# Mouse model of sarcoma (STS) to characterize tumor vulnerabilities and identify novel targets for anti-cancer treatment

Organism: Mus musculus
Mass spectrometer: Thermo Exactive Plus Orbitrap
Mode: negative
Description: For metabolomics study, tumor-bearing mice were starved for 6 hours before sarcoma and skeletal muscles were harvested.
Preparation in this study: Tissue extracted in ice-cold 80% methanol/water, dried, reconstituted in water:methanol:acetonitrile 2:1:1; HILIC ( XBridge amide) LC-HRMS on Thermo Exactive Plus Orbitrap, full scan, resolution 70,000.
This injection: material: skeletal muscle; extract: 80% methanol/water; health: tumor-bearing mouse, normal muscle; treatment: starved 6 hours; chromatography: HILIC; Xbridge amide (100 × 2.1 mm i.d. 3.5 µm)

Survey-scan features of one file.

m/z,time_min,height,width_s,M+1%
304.980,7.36,6.8e4,4,-
221.984,7.36,6.0e4,5,-
263.069,7.36,5.7e4,5,-
148.044,7.36,5.5e4,8,-
288.975,7.36,4.4e4,4,-
211.039,7.36,4.4e4,5,-
261.053,7.38,1.2e5,6,-
818.596,7.38,1.1e5,17,44
143.108,7.38,9.5e4,23,-
274.061,7.38,7.0e4,6,-
239.986,7.38,6.3e4,5,-
337.039,7.38,6.2e4,5,-
139.052,7.38,5.0e4,6,-
185.112,7.38,4.2e4,20,-
792.581,7.38,3.5e4,13,-
474.120,7.38,2.7e4,5,-
339.055,7.38,2.4e4,5,-
277.025,7.38,2.3e4,11,-
267.981,7.38,2.2e4,4,-
164.000,7.38,2.0e4,5,-
279.233,7.38,1.7e4,8,-
272.045,7.40,2.3e5,6,-
290.088,7.40,2.2e5,6,11
296.135,7.40,2.0e5,7,13
196.059,7.40,1.9e5,6,9
158.119,7.40,1.3e5,6,-
256.068,7.40,1.3e5,6,-
363.108,7.40,1.2e5,6,-
262.130,7.40,9.7e4,6,-
507.187,7.40,5.9e4,4,-
251.104,7.40,5.4e4,5,-
218.140,7.40,5.3e4,6,-
327.123,7.40,5.2e4,5,-
238.093,7.40,4.2e4,6,-
334.082,7.40,3.2e4,6,-
234.976,7.40,2.9e4,14,-
165.019,7.40,2.7e4,11,-
234.158,7.40,1.8e4,13,-
126.031,7.40,1.7e4,11,-
105.019,7.40,1.5e4,8,-
442.193,7.42,1.1e5,5,-
202.109,7.42,8.5e4,6,-
256.236,7.42,4.5e4,20,-
116.934,7.42,2.7e4,13,-
164.072,7.42,2.7e4,14,-
221.060,7.42,2.2e4,5,-
230.035,7.42,1.9e4,5,-
374.993,7.42,1.7e4,10,-
382.172,7.42,1.4e4,5,-
220.179,7.42,1.3e4,7,-
135.045,7.42,1.2e4,11,-
306.087,7.44,2.5e5,7,7
157.123,7.44,2.2e5,213,11
369.121,7.44,1.5e5,7,-
220.996,7.44,1.1e5,14,-
302.055,7.44,9.4e4,7,-
295.067,7.44,8.7e4,6,-
269.088,7.44,7.2e4,8,-
227.202,7.44,6.4e4,20,-
360.131,7.44,6.2e4,7,-
114.936,7.44,6.2e4,17,-
173.093,7.44,5.9e4,7,-
299.007,7.44,5.0e4,12,-
259.130,7.44,4.8e4,12,-
281.126,7.44,4.4e4,6,-
790.543,7.44,4.2e4,11,48
232.975,7.44,4.1e4,14,-
892.613,7.44,3.8e4,12,59
196.002,7.44,3.7e4,11,-
308.135,7.44,3.1e4,5,-
198.044,7.44,2.7e4,7,-
523.702,7.44,2.3e4,5,-
352.155,7.44,2.3e4,5,-
159.066,7.44,2.2e4,7,-
218.067,7.44,2.2e4,6,-
357.110,7.44,2.1e4,6,-
793.583,7.44,2.0e4,12,-
179.063,7.44,1.9e4,6,-
212.068,7.44,1.9e4,5,-
264.072,7.44,1.9e4,5,-
386.062,7.44,1.6e4,5,-
278.981,7.44,1.5e4,11,-
360.098,7.44,1.5e4,8,-
263.061,7.44,1.4e4,5,-
156.991,7.46,2.5e5,16,6
366.110,7.46,1.3e5,8,-
202.987,7.46,1.2e5,13,-
240.099,7.46,1.2e5,5,-
242.052,7.46,1.1e5,10,-
163.061,7.46,9.3e4,6,-
155.010,7.46,7.2e4,12,-
267.110,7.46,7.0e4,8,-
187.010,7.46,6.7e4,16,-
219.046,7.46,6.7e4,6,-
168.067,7.46,5.5e4,7,-
180.034,7.46,3.5e4,10,-
368.125,7.46,3.3e4,7,-
344.147,7.46,2.9e4,4,-
125.001,7.46,2.8e4,11,-
171.066,7.46,2.8e4,12,-
283.029,7.46,2.8e4,12,-
129.056,7.46,2.6e4,14,-
187.061,7.46,2.6e4,8,-
189.077,7.46,2.3e4,6,-
816.580,7.46,2.3e4,15,-
111.009,7.46,2.2e4,12,-
258.171,7.46,2.2e4,8,-
227.067,7.46,2.0e4,8,-
327.182,7.46,1.9e4,7,-
137.024,7.46,1.9e4,7,-
868.611,7.46,1.7e4,15,-
241.217,7.46,1.7e4,17,-
244.068,7.46,1.6e4,6,-
236.971,7.46,1.6e4,8,-
283.104,7.46,1.3e4,6,-
386.213,7.46,1.3e4,11,-
193.100,7.46,1.2e4,11,-
272.150,7.46,9.0e3,7,-
252.066,7.48,2.5e5,6,8
359.120,7.48,2.5e5,7,-
149.046,7.48,1.5e5,8,-
321.068,7.48,1.1e5,6,19
187.109,7.48,1.1e5,7,-
229.003,7.48,1.1e5,9,-
261.047,7.48,9.8e4,10,19
225.062,7.48,6.3e4,8,-
166.018,7.48,6.1e4,8,-
115.076,7.48,5.2e4,18,-
425.111,7.48,5.2e4,8,-
293.045,7.48,4.7e4,6,-
115.040,7.48,4.3e4,12,-
292.544,7.48,3.1e4,5,-
173.003,7.48,2.5e4,5,-
173.046,7.48,2.4e4,8,-
255.073,7.48,2.2e4,6,-
231.036,7.48,2.0e4,6,-
302.046,7.48,1.9e4,7,-
337.046,7.48,1.7e4,6,-
247.014,7.48,1.7e4,6,-
224.993,7.48,1.4e4,7,-
127.076,7.48,1.2e4,6,-
135.030,7.50,2.1e5,13,-
203.104,7.50,1.2e5,6,-
125.024,7.50,9.2e4,10,-
103.040,7.50,9.0e4,7,-
356.060,7.50,7.7e4,7,-
116.929,7.50,6.6e4,10,-
277.033,7.50,5.2e4,9,-
126.905,7.50,5.0e4,11,-
155.046,7.50,4.5e4,10,-
153.017,7.50,4.0e4,9,-
145.014,7.50,3.7e4,13,-
112.017,7.50,3.4e4,10,-
377.100,7.50,3.4e4,6,-
278.082,7.50,2.9e4,5,-
364.092,7.50,2.8e4,10,-
547.168,7.50,2.7e4,5,-
205.065,7.50,2.6e4,5,-
157.036,7.50,2.5e4,12,-
416.143,7.50,1.8e4,6,-
265.075,7.50,1.7e4,13,-
424.115,7.50,1.7e4,7,-
205.083,7.50,1.5e4,5,-
298.024,7.50,1.4e4,7,-
227.104,7.50,1.4e4,6,-
281.070,7.50,1.3e4,10,-
209.067,7.50,1.3e4,10,-
189.008,7.50,1.2e4,7,-
213.026,7.50,1.2e4,5,-
151.026,7.50,1.1e4,6,-
253.217,7.50,1.0e4,10,-
391.572,7.52,2.5e5,4,25
130.051,7.52,2.2e5,6,-
129.019,7.52,2.1e5,6,-
110.985,7.52,1.9e5,11,-
188.057,7.52,1.6e5,5,-
291.049,7.52,1.5e5,7,-
784.155,7.52,1.2e5,5,31
403.556,7.52,8.5e4,5,-
166.984,7.52,7.4e4,20,-
150.042,7.52,6.2e4,15,-
236.078,7.52,6.0e4,7,-
236.992,7.52,5.7e4,16,15
337.078,7.52,4.9e4,5,-
219.099,7.52,4.0e4,9,-
368.077,7.52,4.0e4,5,-
156.030,7.52,3.7e4,5,-
605.175,7.52,3.4e4,5,-
572.081,7.52,3.1e4,6,-
299.162,7.52,3.1e4,7,-
246.017,7.52,2.7e4,9,-
203.056,7.52,2.4e4,7,-
201.016,7.52,2.4e4,7,-
189.980,7.52,1.9e4,7,-
189.041,7.52,1.9e4,6,-
306.156,7.52,1.8e4,5,-
157.087,7.52,1.8e4,11,-
292.061,7.52,1.8e4,5,-
201.018,7.52,1.6e4,7,-
163.025,7.52,1.6e4,11,-
245.079,7.52,1.6e4,11,-
279.099,7.52,1.5e4,5,-
267.146,7.52,1.4e4,5,-
145.062,7.52,1.4e4,7,-
252.970,7.52,1.2e4,11,-
156.067,7.52,1.2e4,11,-
840.582,7.52,9.5e3,10,-
221.999,7.52,9.2e3,10,-
167.997,7.54,3.1e5,6,-
382.551,7.54,2.1e5,6,-
429.076,7.54,1.8e5,5,-
324.051,7.54,1.6e5,6,-
331.556,7.54,1.2e5,5,-
231.062,7.54,1.1e5,5,-
286.051,7.54,7.9e4,5,-
382.022,7.54,7.4e4,7,-
260.071,7.54,5.8e4,4,-
114.020,7.54,4.9e4,6,-
120.013,7.54,3.9e4,7,-
413.081,7.54,3.9e4,4,-
261.073,7.54,3.7e4,5,-
335.067,7.54,3.5e4,5,-
177.041,7.54,3.1e4,11,-
226.083,7.54,3.0e4,10,-
254.991,7.54,2.3e4,9,-
243.062,7.54,2.2e4,6,-
278.989,7.54,2.0e4,5,-
326.043,7.54,2.0e4,7,-
160.977,7.54,1.9e4,9,-
172.143,7.54,1.8e4,16,-
242.078,7.54,1.5e4,11,-
191.108,7.54,1.1e4,11,-
160.062,7.54,1.0e4,9,-
205.160,7.54,9.5e3,11,-
178.986,7.54,9.2e3,6,-
175.025,7.56,3.0e5,5,-
102.056,7.56,2.7e5,7,-
159.015,7.56,1.9e5,14,13
258.010,7.56,1.5e5,10,-
157.014,7.56,1.1e5,5,-
386.034,7.56,8.5e4,5,-
228.081,7.56,7.0e4,5,-
215.005,7.56,6.7e4,6,-
230.982,7.56,6.5e4,6,-
258.073,7.56,6.4e4,6,-
455.098,7.56,4.5e4,5,-
309.110,7.56,3.7e4,5,-
142.975,7.56,2.9e4,5,-
377.060,7.56,2.1e4,6,-
528.054,7.56,1.8e4,7,-
338.999,7.56,1.4e4,5,-
155.002,7.56,1.4e4,13,-
353.030,7.58,6.8e4,5,-
245.114,7.58,5.2e4,7,-
308.057,7.58,4.6e4,6,-
258.065,7.58,4.5e4,5,-
244.130,7.58,3.7e4,13,-
339.010,7.58,2.6e4,6,-
202.083,7.58,2.4e4,5,-
246.063,7.58,1.8e4,12,-
168.078,7.58,1.6e4,7,-
604.071,7.60,2.2e5,5,-
213.017,7.60,2.0e5,7,-
368.038,7.60,1.9e5,5,-
473.082,7.60,1.9e5,5,-
253.050,7.60,1.7e5,5,-
563.125,7.60,1.4e5,5,-
428.046,7.60,1.3e5,5,-
152.002,7.60,1.2e5,6,-
504.045,7.60,9.8e4,5,-
281.059,7.60,9.5e4,5,-
574.060,7.60,8.4e4,5,-
580.049,7.60,8.0e4,5,-
378.097,7.60,7.9e4,5,-
278.529,7.60,7.2e4,4,-
341.109,7.60,7.1e4,5,-
253.093,7.60,6.8e4,10,-
212.981,7.60,6.8e4,6,-
178.054,7.60,4.7e4,6,-
150.980,7.60,4.3e4,8,-
320.092,7.60,4.1e4,5,-
320.057,7.60,3.9e4,6,-
270.932,7.60,3.4e4,5,-
132.998,7.60,2.4e4,5,-
185.155,7.60,2.1e4,16,-
253.009,7.62,2.9e5,5,-
296.021,7.62,2.5e5,6,-
367.065,7.62,2.0e5,5,-
303.012,7.62,1.9e5,6,-
252.997,7.62,1.8e5,6,-
359.016,7.62,1.4e5,8,-
249.055,7.62,1.3e5,5,-
336.051,7.62,1.3e5,7,-
328.996,7.62,9.3e4,5,-
111.020,7.62,8.6e4,5,-
546.064,7.62,6.8e4,5,-
337.056,7.62,6.2e4,4,-
248.984,7.62,6.0e4,5,-
271.058,7.62,5.2e4,5,-
141.067,7.62,4.4e4,5,-
272.001,7.62,4.3e4,6,-
256.023,7.62,3.1e4,6,-
152.996,7.64,1.8e5,7,-
429.075,7.64,1.6e5,5,-
352.046,7.64,1.4e5,7,-
365.048,7.64,1.3e5,6,-
193.035,7.64,1.2e5,8,-
146.052,7.66,2.8e5,5,-
566.124,7.66,2.5e5,7,-
493.027,7.66,2.4e5,5,-
630.114,7.66,2.3e5,5,-
146.051,7.66,2.1e5,7,-
254.078,7.66,1.9e5,7,-
327.130,7.66,1.8e5,5,-
564.092,7.66,1.7e5,5,-
119.017,7.66,1.4e5,23,-
502.038,7.66,9.8e4,3,-
210.089,7.66,9.2e4,7,-
146.104,7.66,7.5e4,5,-
474.059,7.66,7.0e4,8,-
158.046,7.66,2.8e4,7,-
427.006,7.68,2.8e5,9,-
605.054,7.68,2.4e5,6,-
282.558,7.68,2.3e5,7,-
384.995,7.68,2.3e5,5,-
399.010,7.68,1.8e5,9,-
136.964,7.68,1.6e5,8,-
266.005,7.68,1.5e5,5,-
250.973,7.68,1.3e5,8,-
481.062,7.68,1.3e5,5,-
146.026,7.68,7.8e4,3,-
284.268,7.68,5.8e4,7,-
270.987,7.68,3.7e4,6,-
347.253,7.70,2.3e5,6,-
326.979,7.70,2.1e5,3,-
273.002,7.70,1.6e5,8,-
401.025,7.70,1.6e5,6,-
369.001,7.70,1.5e5,6,-
536.095,7.70,1.2e5,5,-
236.948,7.70,1.0e5,6,-
314.906,7.72,3.0e5,6,-
282.021,7.72,2.9e5,5,-
198.918,7.72,2.1e5,7,-
252.952,7.72,1.8e5,5,-
111.256,7.72,1.8e5,5,-
232.902,7.72,1.4e5,6,-
178.973,7.72,1.1e5,6,-
297.083,7.72,7.4e4,9,-
115.006,7.72,3.2e4,9,-
741.254,7.74,2.6e5,3,-
230.007,7.74,2.5e5,6,-
294.928,7.74,1.9e5,5,-
871.323,7.74,1.8e5,5,-
221.984,7.74,1.3e5,7,-
209.030,7.74,7.2e4,7,-
238.982,7.74,3.0e4,8,-
345.025,7.75,1.8e5,7,-
229.036,7.75,1.6e5,6,-
284.978,7.75,1.5e5,6,-
114.020,7.75,1.5e5,6,-
275.089,7.75,1.4e5,5,-
272.054,7.75,1.4e5,6,-
247.047,7.75,1.1e5,6,-
445.962,7.75,8.6e4,5,-
914.374,7.77,3.0e5,5,-
296.979,7.77,3.0e5,7,-
275.017,7.77,2.9e5,8,-
217.012,7.77,2.0e5,6,-
230.530,7.77,1.9e5,6,-
419.065,7.77,1.9e5,5,-
165.040,7.77,1.7e5,8,-
420.022,7.77,1.6e5,5,-
299.088,7.77,1.3e5,6,-
265.995,7.77,9.7e4,7,-
185.057,7.77,9.6e4,6,-
314.989,7.77,9.6e4,5,-
397.056,7.77,8.3e4,5,-
205.035,7.77,6.3e4,8,-
289.033,7.79,2.7e5,5,-
848.191,7.79,2.6e5,5,-
274.105,7.79,2.4e5,5,-
557.093,7.79,2.1e5,5,-
979.260,7.79,2.0e5,5,-
454.029,7.79,2.0e5,5,-
651.286,7.79,2.0e5,5,-
891.153,7.79,1.9e5,5,-
260.089,7.79,1.6e5,7,-
290.967,7.79,1.5e5,6,-
217.083,7.79,1.5e5,5,-
655.070,7.79,1.4e5,5,-
171.041,7.79,1.2e5,7,-
272.073,7.79,7.2e4,8,-
310.030,7.79,5.9e4,6,-
229.083,7.81,2.4e5,7,-
212.065,7.81,1.9e5,10,-
258.884,7.81,1.8e5,11,-
815.096,7.81,1.4e5,7,-
219.062,7.81,1.4e5,5,-
290.100,7.81,1.4e5,7,-
858.061,7.81,1.2e5,5,-
